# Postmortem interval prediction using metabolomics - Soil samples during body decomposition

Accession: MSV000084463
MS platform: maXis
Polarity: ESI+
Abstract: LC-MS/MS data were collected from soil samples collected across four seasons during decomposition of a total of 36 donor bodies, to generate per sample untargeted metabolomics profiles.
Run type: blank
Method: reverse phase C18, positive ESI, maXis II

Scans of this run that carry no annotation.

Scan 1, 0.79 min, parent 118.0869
[101.000, 1000]

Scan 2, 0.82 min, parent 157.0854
[97.069, 122]
[102.092, 114]
[111.119, 126]
[130.861, 138]
[139.107, 110]
[146.971, 100]
[157.086, 1000]

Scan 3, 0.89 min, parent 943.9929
[175.040, 72]
[321.157, 41]
[324.354, 25]
[337.100, 51]
[372.901, 55]
[447.124, 30]
[657.987, 46]
[770.230, 30]
[790.918, 75]
[825.661, 54]
[873.274, 55]
[902.039, 50]
[902.075, 74]
[943.989, 1000]

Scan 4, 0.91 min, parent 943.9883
[157.083, 32]
[237.850, 113]
[365.107, 134]
[453.949, 97]
[508.159, 111]
[526.837, 71]
[565.797, 155]
[660.008, 103]
[665.213, 116]
[678.368, 68]
[798.330, 58]
[836.809, 37]
[930.497, 53]
[944.002, 1000]

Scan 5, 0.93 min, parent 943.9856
[124.098, 86]
[156.928, 30]
[191.148, 76]
[234.256, 30]
[253.975, 30]
[337.123, 43]
[545.957, 68]
[943.985, 1000]

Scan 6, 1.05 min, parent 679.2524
[243.101, 23]
[337.105, 574]
[338.105, 68]
[339.098, 25]
[364.700, 26]
[365.028, 65]
[365.135, 1000]
[366.138, 239]
[367.143, 78]

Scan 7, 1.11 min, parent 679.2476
[337.031, 57]
[337.105, 478]
[338.110, 75]
[365.080, 138]
[365.134, 1000]
[366.099, 38]
[366.143, 212]
[367.115, 21]
[367.148, 41]
[469.154, 21]

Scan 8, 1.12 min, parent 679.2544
[337.016, 30]
[337.108, 401]
[337.194, 25]
[338.056, 24]
[338.085, 78]
[338.109, 49]
[339.197, 24]
[364.984, 20]
[365.135, 1000]
[366.144, 195]
[367.129, 21]
[481.068, 20]

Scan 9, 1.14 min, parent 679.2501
[337.050, 44]
[337.102, 560]
[338.064, 25]
[338.113, 196]
[339.090, 29]
[364.916, 29]
[365.019, 35]
[365.047, 81]
[365.137, 1000]
[366.089, 45]
[366.139, 221]
[445.154, 26]
[597.953, 29]
[602.747, 32]

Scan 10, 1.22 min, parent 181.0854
[124.050, 775]
[135.078, 1000]
[139.960, 845]
[153.127, 789]
[159.970, 704]

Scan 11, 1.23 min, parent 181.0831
[125.061, 247]
[163.132, 46]
[170.893, 77]
[181.081, 1000]

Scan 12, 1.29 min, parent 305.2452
[85.103, 1000]
[109.092, 433]
[203.035, 277]
[244.095, 227]
[244.898, 142]
[251.087, 482]
[300.837, 255]

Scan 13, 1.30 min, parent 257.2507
[163.065, 795]
[173.152, 602]
[181.987, 295]
[198.009, 500]
[209.185, 443]
[211.092, 466]
[215.038, 920]
[221.178, 432]
[233.023, 182]
[239.164, 580]
[241.129, 466]
[241.162, 591]
[247.093, 602]
[251.023, 1000]

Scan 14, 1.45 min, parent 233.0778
[105.032, 767]
[188.168, 288]
[215.011, 1000]

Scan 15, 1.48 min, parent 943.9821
[325.359, 27]
[337.085, 48]
[337.120, 48]
[338.107, 93]
[413.906, 64]
[536.617, 62]
[761.961, 56]
[901.964, 20]
[928.547, 33]
[943.985, 1000]

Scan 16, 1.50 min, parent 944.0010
[95.014, 1000]
[312.741, 710]
[318.972, 493]
[415.079, 478]
[442.888, 362]
[631.833, 550]
[662.184, 681]
[662.344, 681]
[667.411, 797]
[677.971, 377]
[873.077, 681]
[897.132, 580]
[924.846, 333]
[941.978, 348]

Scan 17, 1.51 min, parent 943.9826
[195.008, 65]
[276.037, 71]
[376.733, 50]
[443.096, 87]
[566.926, 73]
[661.914, 73]
[678.982, 145]
[708.687, 84]
[728.890, 95]
[834.071, 74]
[902.007, 91]
[921.152, 78]
[927.561, 74]
[943.979, 1000]

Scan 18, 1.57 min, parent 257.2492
[95.086, 500]
[97.099, 766]
[98.107, 641]
[149.062, 672]
[187.170, 625]
[220.926, 250]
[238.092, 1000]
[239.131, 781]
[240.160, 500]

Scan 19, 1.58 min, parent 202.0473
[87.033, 202]
[165.129, 57]
[185.045, 163]
[202.047, 1000]

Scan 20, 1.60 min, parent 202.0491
[85.106, 225]
[160.937, 164]
[183.089, 47]
[202.049, 1000]

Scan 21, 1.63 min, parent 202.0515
[91.052, 151]
[114.104, 192]
[184.180, 151]
[202.048, 1000]

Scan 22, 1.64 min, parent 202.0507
[105.034, 256]
[179.001, 201]
[185.023, 239]
[202.050, 1000]

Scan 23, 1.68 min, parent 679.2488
[337.106, 564]
[338.063, 41]
[338.110, 108]
[339.090, 32]
[344.160, 24]
[365.133, 1000]
[366.139, 295]
[367.127, 50]

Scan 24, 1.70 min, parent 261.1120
[101.007, 211]
[243.109, 181]
[245.023, 245]
[257.996, 162]
[261.110, 1000]

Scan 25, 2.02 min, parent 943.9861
[214.753, 500]
[253.003, 661]
[315.033, 732]
[337.073, 732]
[351.183, 500]
[377.147, 964]
[493.175, 268]
[543.281, 357]
[584.943, 518]
[722.871, 679]
[725.972, 554]
[733.918, 1000]
[767.134, 411]
[940.904, 1000]

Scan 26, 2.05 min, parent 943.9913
[270.924, 82]
[280.808, 92]
[337.050, 85]
[365.126, 78]
[431.063, 76]
[451.940, 67]
[453.938, 64]
[565.936, 78]
[658.950, 92]
[738.899, 92]
[747.229, 101]
[769.951, 71]
[901.961, 71]
[944.001, 1000]

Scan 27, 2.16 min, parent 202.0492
[131.102, 149]
[187.087, 106]
[202.050, 1000]

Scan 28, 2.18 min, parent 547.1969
[160.994, 59]
[163.073, 34]
[213.005, 46]
[215.093, 47]
[220.929, 55]
[233.081, 155]
[279.185, 38]
[337.036, 39]
[337.105, 1000]
[338.112, 150]
[355.182, 32]
[365.148, 33]
[454.963, 37]
[511.098, 34]

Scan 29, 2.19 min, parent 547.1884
[115.964, 53]
[231.089, 50]
[233.075, 147]
[234.081, 129]
[244.057, 54]
[264.050, 49]
[265.155, 49]
[337.054, 323]
[337.100, 1000]
[338.107, 172]
[339.086, 58]
[339.106, 62]
[474.254, 55]
[543.976, 51]

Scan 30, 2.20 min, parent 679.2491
[337.105, 511]
[338.109, 106]
[365.010, 27]
[365.135, 1000]
[366.143, 239]
[367.126, 34]

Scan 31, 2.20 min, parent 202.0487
[97.100, 230]
[132.090, 84]
[161.007, 81]
[202.051, 1000]

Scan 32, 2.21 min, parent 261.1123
[160.991, 158]
[169.126, 296]
[202.001, 271]
[203.020, 150]
[230.126, 312]
[259.051, 133]
[261.109, 1000]

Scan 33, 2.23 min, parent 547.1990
[133.087, 36]
[173.079, 43]
[191.021, 31]
[198.990, 63]
[233.084, 141]
[233.156, 44]
[314.978, 36]
[337.103, 1000]
[338.045, 61]
[338.101, 183]
[339.121, 33]
[509.215, 45]
[515.922, 36]
[544.148, 42]

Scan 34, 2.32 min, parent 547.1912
[155.032, 52]
[186.070, 42]
[233.022, 43]
[233.074, 72]
[321.937, 49]
[336.778, 51]
[337.045, 102]
[337.104, 1000]
[338.051, 68]
[338.105, 147]
[339.142, 40]
[365.093, 40]
[365.121, 41]
[545.441, 43]

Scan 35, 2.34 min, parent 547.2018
[149.062, 77]
[231.081, 52]
[233.053, 50]
[233.081, 221]
[237.101, 67]
[277.940, 50]
[283.146, 54]
[337.106, 1000]
[338.117, 329]
[339.110, 74]
[343.889, 54]
[358.945, 53]
[365.158, 52]
[405.042, 45]

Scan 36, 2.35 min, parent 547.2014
[115.966, 46]
[161.123, 43]
[206.116, 45]
[233.083, 169]
[234.052, 50]
[234.982, 64]
[237.751, 38]
[322.778, 41]
[327.208, 49]
[336.965, 53]
[337.041, 83]
[337.104, 1000]
[338.107, 271]
[365.100, 67]

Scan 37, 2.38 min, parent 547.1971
[173.132, 67]
[203.058, 77]
[233.060, 119]
[233.078, 114]
[290.217, 52]
[336.996, 70]
[337.063, 247]
[337.101, 1000]
[338.030, 69]
[338.061, 80]
[338.112, 319]
[418.967, 86]
[423.156, 77]
[509.924, 58]

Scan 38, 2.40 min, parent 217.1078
[102.984, 578]
[179.005, 594]
[200.141, 1000]

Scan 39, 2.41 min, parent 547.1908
[229.029, 89]
[233.077, 349]
[234.081, 107]
[299.916, 62]
[337.101, 1000]
[337.766, 31]
[338.052, 77]
[338.103, 253]
[338.835, 63]
[339.120, 51]
[419.038, 65]
[451.952, 59]
[491.203, 69]
[529.225, 68]

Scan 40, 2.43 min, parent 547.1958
[201.070, 50]
[219.016, 43]
[233.078, 165]
[234.074, 49]
[250.941, 55]
[253.078, 51]
[286.167, 45]
[301.061, 41]
[337.098, 1000]
[337.966, 64]
[338.087, 80]
[338.118, 232]
[382.229, 51]
[467.088, 49]

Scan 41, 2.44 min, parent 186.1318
[100.064, 159]
[118.938, 215]
[127.091, 195]
[131.106, 45]
[142.117, 220]
[145.047, 228]
[145.091, 203]
[151.078, 280]
[162.087, 175]
[163.118, 1000]
[167.103, 203]
[182.106, 171]
[183.130, 61]

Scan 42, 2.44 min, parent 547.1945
[99.018, 63]
[151.979, 61]
[166.027, 53]
[186.999, 45]
[204.088, 46]
[231.094, 49]
[233.083, 340]
[287.125, 57]
[337.103, 1000]
[338.064, 100]
[338.115, 270]
[339.112, 62]
[351.184, 53]
[512.171, 85]

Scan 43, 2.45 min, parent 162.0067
[89.042, 970]
[91.054, 530]
[143.066, 1000]

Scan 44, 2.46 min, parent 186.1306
[127.097, 273]
[141.088, 176]
[145.112, 400]
[146.108, 164]
[151.070, 179]
[163.090, 285]
[163.114, 643]
[164.116, 382]
[169.121, 233]
[181.049, 103]
[181.082, 158]
[181.109, 182]
[183.127, 146]
[186.128, 1000]

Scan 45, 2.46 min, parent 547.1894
[115.964, 49]
[133.973, 37]
[233.059, 118]
[233.086, 42]
[234.092, 40]
[334.172, 35]
[336.670, 37]
[337.050, 182]
[337.106, 1000]
[338.115, 229]
[339.104, 131]
[365.125, 43]
[530.986, 45]
[545.210, 35]

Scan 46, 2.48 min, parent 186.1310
[101.025, 129]
[115.002, 61]
[121.097, 110]
[127.070, 127]
[127.094, 418]
[145.106, 211]
[163.112, 1000]
[164.113, 115]
[181.105, 141]
[181.130, 441]
[182.131, 103]

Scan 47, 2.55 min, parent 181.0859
[128.985, 322]
[159.958, 231]
[181.083, 1000]

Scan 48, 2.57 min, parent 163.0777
[105.030, 171]
[127.063, 48]
[163.076, 1000]

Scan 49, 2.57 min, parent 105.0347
[95.039, 224]
[95.053, 178]
[105.035, 1000]

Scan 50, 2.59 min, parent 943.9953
[217.066, 955]
[233.082, 833]
[273.033, 652]
[337.094, 1000]
[338.110, 531]
[407.075, 606]
[473.085, 970]
[534.550, 743]
[664.394, 576]
[674.413, 500]
[713.877, 515]
[905.068, 561]
[914.745, 697]
[940.951, 667]

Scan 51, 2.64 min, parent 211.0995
[95.083, 401]
[105.013, 234]
[105.036, 860]
[105.068, 189]
[111.112, 284]
[149.061, 1000]
[192.141, 311]

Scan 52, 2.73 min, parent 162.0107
[105.034, 1000]
[143.987, 460]

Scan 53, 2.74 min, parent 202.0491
[116.958, 587]
[156.047, 1000]
[185.190, 637]

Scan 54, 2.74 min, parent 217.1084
[105.036, 1000]
[115.987, 333]
[179.002, 385]
[184.927, 241]
[197.014, 155]
[211.205, 264]
[215.015, 241]

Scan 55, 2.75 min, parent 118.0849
[98.982, 845]
[105.907, 1000]

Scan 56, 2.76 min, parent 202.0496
[105.032, 189]
[155.110, 131]
[163.149, 118]
[169.107, 126]
[182.920, 126]
[202.051, 1000]

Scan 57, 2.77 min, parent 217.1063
[105.037, 169]
[118.086, 210]
[119.866, 165]
[132.827, 74]
[157.110, 96]
[160.936, 202]
[161.000, 180]
[188.102, 121]
[197.014, 191]
[215.027, 320]
[217.105, 1000]

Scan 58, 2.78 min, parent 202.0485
[179.034, 36]
[184.136, 145]
[202.050, 1000]

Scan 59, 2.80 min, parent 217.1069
[105.019, 297]
[105.037, 460]
[111.053, 239]
[115.995, 222]
[157.095, 239]
[160.985, 264]
[179.165, 193]
[181.129, 134]
[196.897, 255]
[197.004, 264]
[199.092, 301]
[215.012, 163]
[217.109, 1000]

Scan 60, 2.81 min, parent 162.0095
[104.423, 82]
[105.033, 1000]
